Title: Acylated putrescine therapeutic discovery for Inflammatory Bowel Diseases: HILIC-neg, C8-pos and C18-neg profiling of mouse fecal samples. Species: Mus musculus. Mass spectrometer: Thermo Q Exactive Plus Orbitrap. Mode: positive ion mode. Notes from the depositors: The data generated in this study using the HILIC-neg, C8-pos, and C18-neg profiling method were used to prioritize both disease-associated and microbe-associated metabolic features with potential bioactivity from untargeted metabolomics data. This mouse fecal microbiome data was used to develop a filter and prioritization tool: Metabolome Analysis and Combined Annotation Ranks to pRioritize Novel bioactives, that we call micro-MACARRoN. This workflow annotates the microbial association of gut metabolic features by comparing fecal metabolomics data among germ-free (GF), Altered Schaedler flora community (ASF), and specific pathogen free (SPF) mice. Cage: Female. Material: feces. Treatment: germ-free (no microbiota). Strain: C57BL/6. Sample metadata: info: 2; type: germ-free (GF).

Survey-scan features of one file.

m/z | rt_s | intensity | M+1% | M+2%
413.305 | 215 | 3.2e5 | 30 | -
484.364 | 215 | 3.1e5 | 29 | -
603.303 | 215 | 2.9e5 | - | -
225.196 | 215 | 2.3e5 | - | -
537.271 | 215 | 3.7e5 | - | -
308.222 | 215 | 3.1e5 | 23 | -
567.316 | 215 | 2.2e5 | 35 | -
431.316 | 215 | 2.1e5 | 26 | -
326.233 | 216 | 8.9e5 | 23 | -
567.791 | 216 | 3.7e5 | - | -
241.141 | 216 | 3.1e5 | - | -
458.275 | 216 | 2.5e5 | 32 | -
460.291 | 216 | 3.5e5 | - | -
611.315 | 216 | 3.1e5 | 56 | -
386.254 | 216 | 1.1e6 | 24 | -
439.291 | 216 | 6.5e5 | 21 | -
527.286 | 216 | 2.8e5 | - | -
358.259 | 216 | 2.9e5 | - | -
412.237 | 217 | 9.5e5 | 24 | -
461.272 | 217 | 5.3e5 | - | -
359.270 | 217 | 4.5e5 | 24 | -
393.275 | 217 | 3.5e5 | 26 | -
311.222 | 217 | 2.8e5 | - | -
347.243 | 217 | 2.5e5 | - | -
240.196 | 217 | 7.6e5 | 15 | -
282.147 | 217 | 2.3e5 | - | -
310.199 | 217 | 2.1e5 | - | -
384.275 | 217 | 7.3e5 | 26 | -
369.226 | 217 | 3.0e5 | 20 | -
509.357 | 217 | 2.9e5 | 33 | -
531.310 | 217 | 2.1e5 | - | -
597.288 | 217 | 5.5e5 | 35 | -
378.264 | 217 | 2.1e5 | - | -
256.191 | 218 | 2.7e5 | - | -
401.338 | 218 | 7.8e5 | 29 | -
517.331 | 218 | 6.0e5 | 33 | -
423.320 | 218 | 3.9e5 | 22 | -
482.295 | 218 | 2.7e5 | - | -
500.306 | 218 | 2.5e5 | - | -
343.188 | 218 | 2.3e5 | - | -
626.424 | 218 | 2.2e5 | - | -
464.284 | 218 | 7.7e5 | 30 | -
722.316 | 218 | 3.8e5 | 35 | -
482.226 | 218 | 3.6e5 | 23 | -
716.299 | 218 | 2.1e5 | 37 | -
434.275 | 218 | 2.1e5 | 41 | -
563.290 | 218 | 7.3e5 | 30 | 9
700.334 | 218 | 5.5e5 | 37 | -
298.178 | 218 | 4.6e5 | - | -
678.352 | 218 | 3.8e5 | 29 | -
318.275 | 218 | 3.4e5 | - | -
279.094 | 218 | 2.8e5 | - | -
501.307 | 218 | 2.6e5 | - | -
515.316 | 218 | 2.5e5 | 49 | -
277.144 | 218 | 2.1e5 | - | -
588.396 | 219 | 1.0e6 | 33 | 6
243.196 | 219 | 7.3e5 | 16 | -
510.272 | 219 | 3.2e5 | 34 | -
378.213 | 219 | 7.3e5 | 20 | -
537.321 | 219 | 2.7e5 | 35 | -
689.348 | 219 | 2.4e5 | 34 | -
244.227 | 219 | 5.3e5 | 15 | -
455.262 | 219 | 4.2e5 | 30 | -
675.339 | 219 | 4.0e5 | 85 | -
234.185 | 219 | 3.4e5 | - | -
487.288 | 220 | 6.1e5 | 22 | -
383.243 | 220 | 4.5e5 | 21 | -
450.307 | 220 | 2.3e5 | - | -
242.175 | 220 | 5.1e5 | - | -
882.434 | 220 | 6.4e5 | 46 | 15
392.210 | 220 | 3.0e5 | - | -
450.234 | 220 | 2.9e5 | 49 | -
632.422 | 220 | 6.5e5 | 33 | -
512.344 | 220 | 6.2e5 | 26 | -
352.332 | 220 | 2.2e5 | - | -
223.169 | 220 | 2.0e5 | - | -
528.338 | 221 | 3.5e5 | - | -
251.000 | 221 | 9.9e5 | 7 | 65
676.449 | 221 | 4.0e5 | - | -
348.275 | 221 | 3.4e5 | - | -
348.990 | 221 | 2.2e5 | - | -
350.987 | 221 | 2.2e5 | - | -
353.230 | 221 | 3.2e5 | - | -
328.248 | 221 | 2.5e5 | - | -
555.318 | 221 | 2.3e5 | 30 | -
371.241 | 222 | 3.7e5 | 22 | -
386.254 | 222 | 1.1e6 | 23 | -
279.217 | 222 | 2.5e5 | - | -
301.199 | 222 | 2.6e5 | - | -
563.332 | 222 | 2.1e5 | 38 | -
399.262 | 223 | 5.8e5 | - | -
386.290 | 223 | 5.2e5 | 26 | -
541.350 | 223 | 2.8e5 | - | -
382.259 | 223 | 1.3e6 | - | -
497.332 | 223 | 3.1e5 | - | -
615.339 | 223 | 3.0e5 | - | -
390.358 | 223 | 2.9e5 | 23 | -
416.301 | 223 | 2.5e5 | - | -
519.315 | 223 | 4.9e5 | 26 | -
454.235 | 223 | 2.6e5 | 25 | -
383.267 | 224 | 9.4e5 | - | -
573.328 | 224 | 2.6e5 | 32 | -
225.091 | 224 | 2.1e5 | - | -
585.329 | 224 | 9.1e5 | 36 | -
412.306 | 224 | 2.3e5 | - | -
597.329 | 224 | 1.3e6 | 34 | -
241.180 | 224 | 2.5e5 | - | -
417.252 | 224 | 2.1e5 | - | -
553.339 | 225 | 6.2e5 | 35 | -
619.311 | 225 | 3.9e5 | 39 | -
273.206 | 225 | 2.7e5 | - | -
376.342 | 225 | 2.2e5 | - | -
602.412 | 225 | 1.2e6 | 37 | 9
646.438 | 225 | 9.0e5 | 33 | 7
558.284 | 225 | 8.1e5 | 63 | -
399.322 | 225 | 7.7e5 | 27 | -
542.284 | 225 | 7.0e5 | 33 | -
359.189 | 225 | 5.3e5 | 23 | -
223.064 | 225 | 4.8e5 | - | -
421.304 | 225 | 4.7e5 | 29 | -
399.181 | 225 | 3.2e5 | - | -
339.178 | 225 | 3.1e5 | - | -
573.292 | 225 | 3.0e5 | 44 | -
377.200 | 225 | 2.6e5 | - | -
317.172 | 225 | 9.9e5 | 17 | -
528.317 | 225 | 4.1e5 | 31 | -
237.185 | 225 | 2.7e5 | - | -
600.304 | 225 | 2.6e5 | 87 | -
689.347 | 225 | 2.4e5 | 46 | -
510.258 | 226 | 1.2e6 | 31 | 6
1097.537 | 226 | 3.2e5 | 64 | -
231.159 | 226 | 2.4e5 | - | -
1031.592 | 226 | 2.2e5 | 73 | -
554.246 | 226 | 6.9e5 | 31 | -
384.274 | 226 | 4.9e5 | - | -
474.296 | 226 | 3.9e5 | 35 | -
311.185 | 226 | 3.5e5 | - | -
622.234 | 226 | 2.8e5 | 32 | -
253.142 | 226 | 2.8e5 | - | -
569.334 | 226 | 7.2e5 | 36 | 15
734.490 | 226 | 2.1e5 | 57 | -
405.309 | 226 | 4.9e5 | 20 | -
690.464 | 226 | 4.8e5 | 33 | -
263.125 | 226 | 2.6e5 | - | -
376.261 | 226 | 2.4e5 | 49 | -
283.190 | 226 | 2.3e5 | - | -
414.322 | 227 | 6.1e5 | 26 | -
397.306 | 227 | 4.8e5 | 32 | -
398.275 | 227 | 2.7e5 | 57 | -
309.205 | 227 | 2.6e5 | - | -
375.322 | 227 | 2.5e5 | - | -
249.146 | 227 | 2.1e5 | - | -
563.336 | 227 | 5.4e5 | 38 | -
282.172 | 227 | 2.8e5 | - | -
254.211 | 227 | 1.2e6 | 17 | -
227.201 | 227 | 4.0e5 | - | -
514.292 | 227 | 2.9e5 | 33 | -
555.282 | 227 | 2.1e5 | - | -
359.327 | 228 | 8.2e5 | 19 | -
570.385 | 228 | 5.1e5 | 30 | -
285.206 | 228 | 2.7e5 | - | -
299.222 | 228 | 2.3e5 | - | -
227.212 | 228 | 2.2e5 | - | -
371.241 | 228 | 4.9e5 | 18 | -
586.380 | 228 | 2.6e5 | 36 | -
242.284 | 228 | 2.2e5 | - | -
243.215 | 228 | 4.1e5 | - | -
366.264 | 228 | 3.3e5 | 26 | -
259.210 | 228 | 7.4e5 | - | -
253.180 | 228 | 5.7e5 | 18 | -
342.264 | 229 | 9.3e5 | 18 | -
666.333 | 229 | 4.6e5 | 57 | -
243.159 | 229 | 3.9e5 | 16 | -
318.300 | 229 | 3.7e5 | 20 | -
225.149 | 229 | 3.4e5 | - | -
307.248 | 229 | 2.1e5 | - | -
257.231 | 229 | 2.2e5 | - | -
461.301 | 229 | 2.1e5 | 44 | -
363.301 | 230 | 1.3e6 | 24 | -
256.300 | 230 | 4.8e5 | 23 | -
577.356 | 230 | 3.0e5 | 43 | -
616.427 | 230 | 1.3e6 | 33 | -
454.316 | 230 | 4.6e5 | 31 | -
227.162 | 230 | 4.6e5 | - | -
442.316 | 230 | 3.2e5 | 32 | -
717.387 | 230 | 2.1e5 | 60 | -
256.263 | 230 | 1.1e6 | 17 | -
660.453 | 230 | 9.2e5 | 37 | 12
367.332 | 230 | 2.7e5 | - | -
385.283 | 230 | 2.2e5 | - | -
589.300 | 230 | 4.1e5 | 37 | -
301.285 | 230 | 2.8e5 | - | -
407.233 | 230 | 2.4e5 | 31 | -
403.293 | 231 | 1.2e6 | - | -
365.316 | 231 | 6.0e5 | - | -
704.479 | 231 | 5.8e5 | 41 | -
383.269 | 231 | 4.0e5 | 42 | -
347.306 | 231 | 5.6e5 | - | -
555.310 | 231 | 5.4e5 | 41 | -
405.283 | 231 | 5.0e5 | 43 | -
427.296 | 231 | 3.9e5 | 52 | -
748.505 | 232 | 3.0e5 | 38 | -
432.369 | 232 | 2.4e5 | - | -
416.337 | 232 | 2.3e5 | 34 | -
401.337 | 232 | 2.1e5 | - | -
254.211 | 232 | 1.2e6 | - | -
272.222 | 232 | 8.5e5 | 15 | -
407.325 | 232 | 5.6e5 | 24 | -
290.269 | 232 | 3.0e5 | - | -
449.309 | 232 | 2.5e5 | 47 | -
774.383 | 232 | 2.0e5 | 69 | -
312.194 | 232 | 4.1e5 | 19 | -
386.290 | 232 | 3.6e5 | - | -
243.195 | 232 | 5.7e5 | 15 | -
409.256 | 232 | 4.4e5 | 25 | -
305.280 | 232 | 2.5e5 | - | -
386.346 | 233 | 3.3e5 | - | -
332.289 | 233 | 5.9e5 | 16 | -
444.296 | 233 | 4.2e5 | 29 | -
628.427 | 233 | 3.5e5 | 32 | -
327.078 | 233 | 9.2e5 | 23 | -
310.235 | 233 | 8.8e5 | 16 | -
609.364 | 233 | 2.3e5 | 49 | -
256.227 | 233 | 1.3e6 | - | -
601.301 | 233 | 2.4e5 | 43 | -
372.347 | 234 | 6.2e5 | - | -
279.232 | 234 | 8.4e5 | 23 | -
337.235 | 234 | 6.7e5 | - | -
315.253 | 234 | 5.5e5 | - | -
269.172 | 234 | 4.9e5 | - | -
278.209 | 234 | 2.2e5 | - | -
297.242 | 234 | 9.8e5 | 22 | -
301.293 | 234 | 3.7e5 | - | -
430.293 | 234 | 3.5e5 | 27 | -
425.337 | 234 | 4.3e5 | 37 | -
689.347 | 234 | 3.8e5 | 42 | -
404.297 | 234 | 3.0e5 | - | -
344.280 | 235 | 1.1e6 | 24 | -
444.332 | 235 | 2.6e5 | - | -
674.469 | 235 | 9.3e5 | 41 | 11
500.304 | 235 | 7.9e5 | 33 | -
482.294 | 235 | 7.8e5 | 31 | -
522.287 | 235 | 3.9e5 | 47 | -
544.269 | 235 | 2.4e5 | - | -
635.398 | 235 | 2.2e5 | - | -
270.243 | 236 | 2.7e5 | - | -
431.892 | 236 | 2.7e5 | - | -
338.267 | 236 | 2.3e5 | - | -
718.495 | 236 | 6.7e5 | 37 | 12
449.912 | 236 | 6.0e5 | - | -
456.864 | 236 | 4.8e5 | - | -
270.207 | 236 | 4.3e5 | 14 | -
445.918 | 236 | 4.0e5 | - | -
762.521 | 236 | 3.2e5 | 53 | -
441.369 | 236 | 2.8e5 | - | -
461.931 | 236 | 2.7e5 | - | -
433.889 | 236 | 2.4e5 | - | -
234.162 | 236 | 2.2e5 | - | -
436.879 | 236 | 2.2e5 | - | -
412.291 | 236 | 5.5e5 | 47 | -
390.277 | 236 | 5.2e5 | 40 | -
440.337 | 236 | 2.2e5 | - | -
387.193 | 236 | 6.6e5 | 22 | -
434.304 | 236 | 5.7e5 | 62 | -
409.175 | 236 | 3.9e5 | 20 | -
382.295 | 236 | 3.8e5 | 29 | -
240.232 | 236 | 3.4e5 | - | -
478.330 | 236 | 2.7e5 | 55 | -
546.310 | 237 | 2.6e5 | 29 | -
313.237 | 237 | 4.1e5 | 18 | -
673.414 | 237 | 4.0e5 | 44 | -
463.928 | 237 | 2.5e5 | - | -
575.327 | 237 | 2.1e5 | 35 | -
434.882 | 237 | 9.6e5 | 11 | -
450.873 | 237 | 7.9e5 | 11 | -
447.915 | 237 | 7.3e5 | - | -
451.909 | 237 | 2.9e5 | - | -
286.274 | 238 | 3.3e5 | 25 | -
257.175 | 238 | 2.6e5 | - | -
641.388 | 238 | 3.4e5 | 38 | -
454.373 | 238 | 2.7e5 | - | -
568.312 | 239 | 4.3e5 | 37 | -
439.353 | 239 | 7.8e5 | 29 | -
286.238 | 239 | 3.8e5 | 20 | -
392.278 | 239 | 2.4e5 | 32 | -
453.369 | 239 | 9.0e5 | - | -
387.358 | 239 | 3.2e5 | 29 | -
308.220 | 239 | 2.3e5 | - | -
492.328 | 240 | 2.2e5 | 52 | -
408.395 | 240 | 8.1e5 | 30 | -
330.264 | 240 | 5.2e5 | 20 | -
412.306 | 240 | 3.7e5 | 27 | -
946.530 | 240 | 8.4e5 | 59 | 19
335.219 | 240 | 6.4e5 | 21 | -
295.227 | 240 | 6.2e5 | - | -
525.308 | 240 | 2.4e5 | - | -
397.286 | 241 | 6.8e5 | 46 | -
242.284 | 241 | 5.6e5 | - | -
493.281 | 241 | 2.3e5 | 29 | -
269.211 | 241 | 2.2e5 | - | -
367.246 | 241 | 7.8e5 | 18 | -
388.342 | 241 | 7.8e5 | 26 | -
419.299 | 241 | 7.4e5 | 53 | -
463.325 | 241 | 7.3e5 | 51 | -
732.511 | 241 | 6.5e5 | 39 | 12
238.144 | 241 | 6.2e5 | - | -
327.253 | 241 | 4.0e5 | 19 | -
776.537 | 241 | 3.5e5 | 39 | -
399.272 | 241 | 3.5e5 | - | -
388.772 | 241 | 2.2e5 | 45 | -
410.324 | 241 | 1.1e6 | 24 | -
441.312 | 241 | 8.2e5 | 47 | -
485.338 | 241 | 5.5e5 | 55 | -
331.188 | 241 | 3.6e5 | 18 | -
291.196 | 241 | 3.5e5 | 18 | -
458.348 | 241 | 3.0e5 | 35 | -
507.351 | 241 | 3.1e5 | 63 | -
228.269 | 242 | 1.0e6 | 18 | -
344.316 | 242 | 4.8e5 | - | -
346.332 | 242 | 3.5e5 | 17 | -
358.295 | 242 | 2.5e5 | - | -
364.284 | 242 | 2.3e5 | 25 | -
288.253 | 242 | 2.2e5 | - | -
394.295 | 242 | 6.7e5 | 25 | -
409.343 | 242 | 4.8e5 | 31 | -
337.235 | 243 | 3.1e5 | - | -
313.144 | 243 | 2.6e5 | 23 | -
351.253 | 243 | 1.2e6 | 24 | -
391.246 | 243 | 9.4e5 | 25 | -
306.204 | 243 | 3.8e5 | 16 | -
337.075 | 243 | 2.5e5 | - | -
384.395 | 243 | 2.5e5 | 28 | -
411.283 | 243 | 3.0e5 | 40 | -
409.312 | 243 | 2.3e5 | - | -
404.337 | 243 | 2.1e5 | - | -
223.064 | 244 | 5.9e5 | - | -
297.083 | 244 | 3.3e5 | - | -
317.115 | 244 | 2.3e5 | - | -
692.402 | 244 | 2.2e5 | 37 | -
256.227 | 244 | 9.7e5 | 16 | -
438.319 | 244 | 8.4e5 | 26 | -
647.510 | 244 | 6.7e5 | 36 | 10
398.327 | 244 | 5.3e5 | 27 | -
315.195 | 244 | 3.1e5 | - | -
384.311 | 244 | 2.9e5 | 28 | -
373.097 | 244 | 2.1e5 | - | -
352.321 | 244 | 7.7e5 | 24 | -
311.126 | 244 | 5.0e5 | 17 | -
507.378 | 244 | 3.4e5 | - | -
251.201 | 244 | 2.9e5 | - | -
521.349 | 244 | 2.6e5 | 48 | -
508.384 | 244 | 2.1e5 | - | -
376.306 | 245 | 7.1e5 | 19 | -
420.332 | 245 | 6.0e5 | 23 | -
374.269 | 245 | 3.8e5 | - | -
464.359 | 245 | 3.5e5 | 32 | -
332.279 | 245 | 3.3e5 | - | -
275.201 | 245 | 2.3e5 | - | -
293.210 | 246 | 6.5e5 | 19 | -
790.553 | 246 | 3.0e5 | 59 | -
395.780 | 246 | 2.6e5 | - | -
448.319 | 246 | 9.8e5 | 45 | -
426.306 | 246 | 9.1e5 | 39 | -
382.280 | 246 | 7.9e5 | 37 | -
373.767 | 246 | 7.4e5 | 14 | -
514.359 | 246 | 6.9e5 | 46 | -
660.341 | 246 | 6.7e5 | 39 | -
404.293 | 246 | 5.8e5 | 45 | -
353.269 | 247 | 1.1e6 | 24 | -
470.333 | 247 | 9.6e5 | 52 | -
408.309 | 247 | 9.2e5 | - | -
284.295 | 247 | 7.9e5 | - | -
386.327 | 247 | 6.1e5 | - | -
321.150 | 247 | 3.9e5 | 17 | -
536.372 | 247 | 3.3e5 | 60 | -
350.306 | 247 | 3.2e5 | 30 | -
343.132 | 247 | 3.1e5 | 21 | -
834.579 | 247 | 2.2e5 | 42 | -
310.201 | 247 | 1.3e6 | 21 | -
492.346 | 247 | 8.8e5 | 50 | -
269.248 | 247 | 4.5e5 | - | -
302.269 | 247 | 4.4e5 | 19 | -
298.347 | 247 | 4.0e5 | 23 | -
406.293 | 247 | 3.5e5 | - | -
369.262 | 247 | 3.1e5 | 18 | -
308.256 | 247 | 2.3e5 | - | -
414.322 | 247 | 3.8e5 | 44 | -
271.190 | 247 | 3.4e5 | - | -
644.401 | 247 | 2.2e5 | 46 | -
329.325 | 248 | 1.0e6 | - | -
268.175 | 248 | 2.7e5 | - | -
298.274 | 248 | 7.8e5 | 16 | -
273.185 | 248 | 6.8e5 | 19 | -
324.251 | 248 | 6.8e5 | 17 | -
401.374 | 248 | 6.7e5 | 23 | -
280.264 | 248 | 4.3e5 | 17 | -
222.183 | 248 | 3.0e5 | - | -
320.256 | 248 | 5.9e5 | 20 | -
638.390 | 249 | 2.9e5 | 44 | -
285.242 | 249 | 9.2e5 | - | -
